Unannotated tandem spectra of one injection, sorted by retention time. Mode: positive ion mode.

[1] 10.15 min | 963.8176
MZ                  Relative intensity
---------------------------------------
59.0642             73
601.5153            33
625.5087            37
878.7307            439
963.8148            999

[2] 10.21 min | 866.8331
MZ                  Relative intensity
---------------------------------------
236.2361            24
262.2547            40
264.2685            137
584.5681            24
586.5903            144
599.4937            16
612.6075            24
855.7507            33
863.9675            14
866.8295            999

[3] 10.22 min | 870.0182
MZ                  Relative intensity
---------------------------------------
262.2520            207
264.2646            750
265.2684            562
266.2763            366
586.5814            247
586.6049            247
588.5887            496
589.6066            372
589.6272            186
866.7314            999

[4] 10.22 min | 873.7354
MZ                  Relative intensity
---------------------------------------
573.4864            262
574.4900            450
575.5019            678
576.5050            999
577.5178            208
578.5211            372
599.5020            479
600.5057            864
602.5206            310
856.7460            586

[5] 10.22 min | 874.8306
MZ                  Relative intensity
---------------------------------------
574.4901            352
575.4973            648
576.5052            889
577.5091            999
578.5201            308
579.5240            325
600.5060            684
601.5090            861
603.5229            255
857.7485            670

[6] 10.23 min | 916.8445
MZ                  Relative intensity
---------------------------------------
262.2532            304
264.2690            86
575.5019            133
601.5236            106
603.5349            177
605.5489            999
612.6065            410
898.8586            423
899.7685            221
913.8224            63

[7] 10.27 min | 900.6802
MZ                  Relative intensity
---------------------------------------
576.5057            120
599.5002            265
600.5051            801
601.5111            999
602.5204            760
603.5256            904
604.5356            371
605.5407            356
627.5249            130
883.7650            744

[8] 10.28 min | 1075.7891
MZ                  Relative intensity
---------------------------------------
116.9687            42
195.0352            748
599.5031            49
601.5118            43
621.4795            116
623.5020            80
625.5225            41
903.7357            999
1058.8828           41
1075.7850           671

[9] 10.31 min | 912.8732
MZ                  Relative intensity
---------------------------------------
599.5019            238
601.5164            140
613.5170            172
615.5312            571
630.6161            258
632.6331            242
854.7267            106
894.8607            211
895.7681            252
912.8681            999

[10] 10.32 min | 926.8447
MZ                  Relative intensity
---------------------------------------
576.5061            259
577.5120            404
578.5209            432
579.5232            357
626.5209            528
627.5256            633
629.5396            245
652.5372            512
653.5407            684
909.7796            999

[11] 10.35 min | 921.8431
MZ                  Relative intensity
---------------------------------------
576.4956            427
578.5343            171
604.5334            146
607.5685            117
853.7391            208
855.7290            139
863.7749            139
879.7522            386
904.7762            107
921.8493            999

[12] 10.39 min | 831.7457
MZ                  Relative intensity
---------------------------------------
313.2704            26
549.4944            102
549.5146            41
551.4979            133
551.5253            68
575.4907            48
575.5081            290
577.5216            56
813.7374            149
831.7359            999

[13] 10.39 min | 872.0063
MZ                  Relative intensity
---------------------------------------
263.2551            181
264.2650            999
265.2724            637
574.4926            580
574.5880            268
575.4962            670
588.6024            588
614.6031            554
614.6318            277
617.6683            370

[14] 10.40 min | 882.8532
MZ                  Relative intensity
---------------------------------------
239.2355            102
263.2346            124
265.2513            143
313.2738            117
339.2862            99
575.4988            926
577.5134            948
601.5146            999
603.5295            429
857.7531            93

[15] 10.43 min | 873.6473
MZ                  Relative intensity
---------------------------------------
563.5046            999
574.4848            44
575.4988            419
577.5180            539
589.5195            580
591.5240            68
591.5467            48
601.5148            143
603.5327            458
857.7426            51

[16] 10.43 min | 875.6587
MZ                  Relative intensity
---------------------------------------
575.5029            537
576.5063            908
577.5184            492
578.5214            844
601.5185            495
602.5219            999
603.5334            71
604.5361            141
858.7609            194

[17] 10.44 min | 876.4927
MZ                  Relative intensity
---------------------------------------
575.5015            461
576.5065            911
577.5148            702
578.5200            873
579.5251            331
601.5176            419
602.5217            999
603.5288            383
604.5364            164
858.7656            147

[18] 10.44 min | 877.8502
MZ                  Relative intensity
---------------------------------------
575.5004            126
576.5059            503
577.5094            844
578.5157            999
579.5232            809
580.5291            495
602.5204            402
603.5248            840
604.5278            718
860.7664            197

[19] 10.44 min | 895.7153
MZ                  Relative intensity
---------------------------------------
262.2525            69
264.2688            183
599.4976            84
613.6064            71
614.6176            136
615.6241            152
623.5142            93
879.7385            744
892.8843            67
895.7118            999

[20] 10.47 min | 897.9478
MZ                  Relative intensity
---------------------------------------
265.2513            56
339.2895            48
575.5040            147
589.5175            999
591.5312            515
599.5051            45
601.5190            504
603.5328            605
615.5344            135
617.5508            59

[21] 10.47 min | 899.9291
MZ                  Relative intensity
---------------------------------------
577.5233            270
578.5214            711
599.5030            446
600.5021            681
601.5195            999
602.5208            464
603.5318            615
635.6130            331
882.7609            690
897.8547            287

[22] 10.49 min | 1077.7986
MZ                  Relative intensity
---------------------------------------
116.9656            53
195.0355            999
477.2339            61
644.5755            71
931.7845            149
1000.7997           132
1000.8119           44
1017.8369           67
1029.8678           157
1077.7991           703

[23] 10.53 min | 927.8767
MZ                  Relative intensity
---------------------------------------
577.5174            439
578.5214            732
603.5328            441
604.5375            708
606.5530            159
627.5317            449
628.5367            999
653.5485            306
654.5522            740
910.7931            947

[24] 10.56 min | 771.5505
MZ                  Relative intensity
---------------------------------------
343.1949            464
369.3507            115
577.5278            68
771.5568            999

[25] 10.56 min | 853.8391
MZ                  Relative intensity
---------------------------------------
551.5035            81
552.5054            385
553.5082            650
554.5126            468
577.5125            117
578.5235            507
579.5239            999
580.5281            887

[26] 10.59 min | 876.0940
MZ                  Relative intensity
---------------------------------------
575.5019            203
576.5076            311
577.5177            999
578.5192            248
579.5276            68
601.5173            184
602.5220            331
603.5331            757
604.5377            73
858.7664            58

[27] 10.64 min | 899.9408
MZ                  Relative intensity
---------------------------------------
265.2723            138
578.5281            210
599.5042            204
600.5027            222
601.5197            219
602.5233            373
626.5279            128
882.7532            217
896.7761            999
896.8569            104

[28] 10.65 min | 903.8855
MZ                  Relative intensity
---------------------------------------
578.5202            56
601.5176            282
602.5214            512
603.5329            672
604.5362            999
605.5491            241
606.5516            447
630.5524            80
886.7924            167
900.9527            41

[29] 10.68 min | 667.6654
MZ                  Relative intensity
---------------------------------------
161.1324            42
369.3516            728
370.3551            999

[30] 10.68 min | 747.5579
MZ                  Relative intensity
---------------------------------------
147.1194            32
161.1318            31
175.1463            17
189.1630            20
207.2157            26
259.2392            25
319.1959            279
369.3505            393
379.2189            137
747.5598            999

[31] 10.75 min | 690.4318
MZ                  Relative intensity
---------------------------------------
189.1681            115
369.3485            999

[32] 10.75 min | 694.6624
MZ                  Relative intensity
---------------------------------------
147.1171            42
369.3514            477
370.3549            999
371.3582            735
579.5347            479

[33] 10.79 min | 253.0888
MZ                  Relative intensity
---------------------------------------
59.0640             421
116.9683            816
134.9784            67
195.0358            999
253.0891            78

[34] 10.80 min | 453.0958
MZ                  Relative intensity
---------------------------------------
217.0184            400
258.2475            45
259.0636            999
453.0893            247

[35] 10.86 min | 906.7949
MZ                  Relative intensity
---------------------------------------
577.5176            241
579.5307            437
580.5536            94
603.5348            119
604.5373            387
605.5430            617
606.5532            594
607.5568            999
632.5682            71
633.5786            260

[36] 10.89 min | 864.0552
MZ                  Relative intensity
---------------------------------------
563.5407            422
564.5432            738
577.5208            118
578.5177            216
589.5548            403
590.5595            999
604.5339            47
673.5801            122
846.7973            89
846.8218            77

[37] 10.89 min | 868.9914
MZ                  Relative intensity
---------------------------------------
579.5344            292
580.5380            919
581.5408            999

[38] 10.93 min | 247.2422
MZ                  Relative intensity
---------------------------------------
79.0615             180
81.0731             253
127.9559            466
127.9633            306
135.1156            923
149.1309            426
163.1503            251
169.9684            719
186.9946            334
247.2450            999

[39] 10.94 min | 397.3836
MZ                  Relative intensity
---------------------------------------
107.0904            53
135.1181            60
147.1189            131
149.1375            75
161.1355            59
175.1497            27
217.1998            30
273.2567            51
314.9894            37
397.3852            999

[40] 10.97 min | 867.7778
MZ                  Relative intensity
---------------------------------------
579.5346            149
580.5361            311
867.7855            999

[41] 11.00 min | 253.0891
MZ                  Relative intensity
---------------------------------------
59.0641             428
116.9686            792
134.9781            66
195.0358            999
253.0877            88

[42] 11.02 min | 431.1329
MZ                  Relative intensity
---------------------------------------
116.9681            189
195.0358            670
237.0829            999

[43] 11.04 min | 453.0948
MZ                  Relative intensity
---------------------------------------
217.0160            255
259.0657            999
259.0925            47
453.0957            389

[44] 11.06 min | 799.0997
MZ                  Relative intensity
---------------------------------------
217.0184            685
393.0367            43
411.0466            999
587.0601            125
605.0742            304
799.0977            129

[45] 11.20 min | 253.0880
MZ                  Relative intensity
---------------------------------------
59.0642             436
116.9686            814
134.9788            65
195.0361            999
253.0891            98

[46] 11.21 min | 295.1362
MZ                  Relative intensity
---------------------------------------
116.9684            498
134.9792            63
195.0356            869
237.0829            999

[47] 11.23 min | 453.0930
MZ                  Relative intensity
---------------------------------------
217.0178            277
259.0641            999
453.0927            243

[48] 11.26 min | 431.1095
MZ                  Relative intensity
---------------------------------------
116.9684            193
134.9787            41
195.0358            701
237.0828            999
431.1127            68

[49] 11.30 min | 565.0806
MZ                  Relative intensity
---------------------------------------
195.0355            252
310.9957            44
329.0081            146
371.0546            999
565.0808            86

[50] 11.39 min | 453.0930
MZ                  Relative intensity
---------------------------------------
217.0179            353
259.0652            999
453.0936            253

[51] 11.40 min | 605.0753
MZ                  Relative intensity
---------------------------------------
217.0174            999
411.0456            848
605.0723            127

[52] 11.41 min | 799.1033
MZ                  Relative intensity
---------------------------------------
217.0173            578
411.0462            999
587.0602            61
605.0737            276
799.1056            149

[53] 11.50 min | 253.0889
MZ                  Relative intensity
---------------------------------------
59.0643             435
116.9686            799
134.9787            62
195.0360            999
253.0888            97

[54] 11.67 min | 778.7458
MZ                  Relative intensity
---------------------------------------
221.0477            82
461.2921            21
473.3295            116
725.6118            38
743.6205            350
760.6499            15
761.6337            51
778.7484            999

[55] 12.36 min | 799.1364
MZ                  Relative intensity
---------------------------------------
217.0178            547
411.0463            999
587.0587            67
605.0742            328

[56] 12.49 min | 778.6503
MZ                  Relative intensity
---------------------------------------
193.0161            45
221.0474            215
461.2913            60
473.3302            309
725.6121            131
743.6227            999
761.6342            106
778.6597            728

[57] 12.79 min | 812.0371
MZ                  Relative intensity
---------------------------------------
441.9895            112
515.9005            43
618.0043            999
812.0324            326

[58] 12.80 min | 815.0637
MZ                  Relative intensity
---------------------------------------
324.9074            48
427.0125            550
603.0300            999
621.0406            990
797.0582            645
815.0710            446

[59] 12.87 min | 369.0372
MZ                  Relative intensity
---------------------------------------
116.9676            815
128.9627            117
157.0001            858
193.0197            999
195.0355            895
266.9385            224

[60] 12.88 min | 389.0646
MZ                  Relative intensity
---------------------------------------
116.9689            320
134.9790            50
195.0363            999
371.0545            174
389.0650            59

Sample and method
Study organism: Homo sapiens/Rattus norvegicus
Method: QTOF positive mode
Dataset: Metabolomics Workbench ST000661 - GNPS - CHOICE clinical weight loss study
